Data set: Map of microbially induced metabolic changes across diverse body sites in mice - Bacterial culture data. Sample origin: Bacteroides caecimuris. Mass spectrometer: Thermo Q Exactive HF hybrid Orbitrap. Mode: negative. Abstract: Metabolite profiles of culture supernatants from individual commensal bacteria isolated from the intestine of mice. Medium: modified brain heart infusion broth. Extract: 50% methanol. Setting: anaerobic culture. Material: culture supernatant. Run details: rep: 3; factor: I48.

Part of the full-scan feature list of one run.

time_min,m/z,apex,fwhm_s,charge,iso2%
6.71,164.875,1.8e4,6,-,-
6.71,217.864,1.7e4,6,-,-
6.71,290.765,1.6e4,8,-,-
6.72,112.897,4.4e4,9,-,-
6.72,200.047,2.7e4,4,-,-
6.72,282.108,1.2e4,9,-,-
6.73,80.974,1.1e5,10,-,-
6.73,94.942,6.3e4,9,-,-
6.73,215.867,2.9e4,7,-,-
6.73,410.719,2.7e4,12,-,-
6.73,590.539,2.6e4,7,-,-
6.73,506.624,2.4e4,10,-,-
6.73,92.921,2.0e4,4,-,-
6.73,324.911,1.9e4,4,-,-
6.73,328.113,1.6e4,4,-,-
6.74,499.202,1.1e5,4,1,-
6.74,222.029,1.0e5,5,-,-
6.74,319.081,8.8e4,7,1,60
6.74,289.943,8.7e4,4,-,-
6.74,300.045,4.6e4,6,-,-
6.74,297.099,4.6e4,6,-,-
6.74,377.040,4.0e4,6,-,-
6.74,84.009,3.6e4,10,-,-
6.74,562.585,3.3e4,10,-,-
6.74,379.037,2.9e4,7,-,-
6.74,299.971,2.9e4,5,-,-
6.74,356.181,2.9e4,10,-,-
6.74,436.995,2.8e4,6,-,-
6.74,204.042,2.6e4,5,-,-
6.74,468.677,2.3e4,9,-,-
6.74,290.016,2.3e4,7,-,-
6.74,521.184,2.1e4,4,-,-
6.74,434.998,1.9e4,7,-,-
6.74,429.197,1.9e4,4,-,-
6.74,493.949,1.8e4,10,-,-
6.74,336.168,1.6e4,9,-,-
6.74,511.920,1.6e4,8,-,-
6.74,94.918,1.5e4,6,-,-
6.74,497.943,1.4e4,10,-,-
6.74,279.987,1.4e4,3,-,-
6.74,494.953,1.4e4,2,-,-
6.74,694.476,1.3e4,8,-,-
6.75,336.787,1.0e5,14,-,-
6.75,291.940,5.0e4,5,-,-
6.75,82.972,4.3e4,11,-,-
6.75,224.026,2.7e4,6,-,-
6.75,495.946,2.6e4,10,-,-
6.75,248.032,2.4e4,5,-,-
6.75,310.000,2.4e4,6,-,-
6.75,147.044,2.1e4,5,-,-
6.75,238.841,1.7e4,14,-,-
6.75,652.492,1.7e4,8,-,-
6.75,387.068,1.7e4,9,-,-
6.75,299.096,1.6e4,6,-,-
6.75,326.908,1.5e4,5,-,-
6.75,335.055,1.5e4,6,-,-
6.76,92.911,5.7e4,4,-,-
6.76,394.006,1.3e4,12,-,-
6.76,358.003,1.3e4,5,-,-
6.77,236.844,4.9e4,14,-,-
6.77,113.007,4.0e4,5,-,-
6.77,183.847,3.6e4,5,-,-
6.77,185.844,2.2e4,6,-,-
6.77,174.864,1.9e4,16,-,-
6.77,92.933,1.7e4,10,-,-
6.77,345.052,1.6e4,7,-,-
6.78,279.108,8.8e4,5,1,-
6.78,300.118,6.2e4,4,-,-
6.78,352.760,4.0e4,13,-,-
6.78,350.763,3.1e4,9,-,-
6.78,354.758,3.0e4,14,-,-
6.78,102.937,2.7e4,2,-,-
6.78,119.946,2.2e4,16,-,-
6.78,336.095,2.2e4,5,-,-
6.78,340.781,2.0e4,12,-,-
6.78,470.674,1.8e4,10,-,-
6.78,482.296,1.7e4,6,-,-
6.78,130.874,1.6e4,8,-,-
6.78,287.094,1.3e4,11,-,-
6.79,222.867,6.7e4,15,-,-
6.79,334.790,5.0e4,14,-,-
6.79,285.097,4.2e4,11,-,-
6.79,633.322,2.2e4,7,-,-
6.79,341.145,2.1e4,4,-,-
6.79,392.748,1.9e4,9,-,-
6.79,456.697,1.5e4,4,-,-
6.79,398.739,1.4e4,9,-,-
6.79,418.751,1.3e4,6,-,-
6.79,343.055,1.3e4,10,-,-
6.80,201.123,1.1e5,7,-,-
6.80,280.825,1.1e5,15,-,-
6.80,394.745,3.4e4,10,-,-
6.80,330.202,3.0e4,6,-,-
6.80,452.703,2.8e4,10,-,-
6.80,348.812,2.8e4,10,-,-
6.80,282.822,2.5e4,10,-,-
6.80,360.792,2.3e4,10,-,-
6.80,412.716,2.2e4,9,-,-
6.80,164.909,1.8e4,16,-,-
6.80,318.808,1.3e4,12,-,-
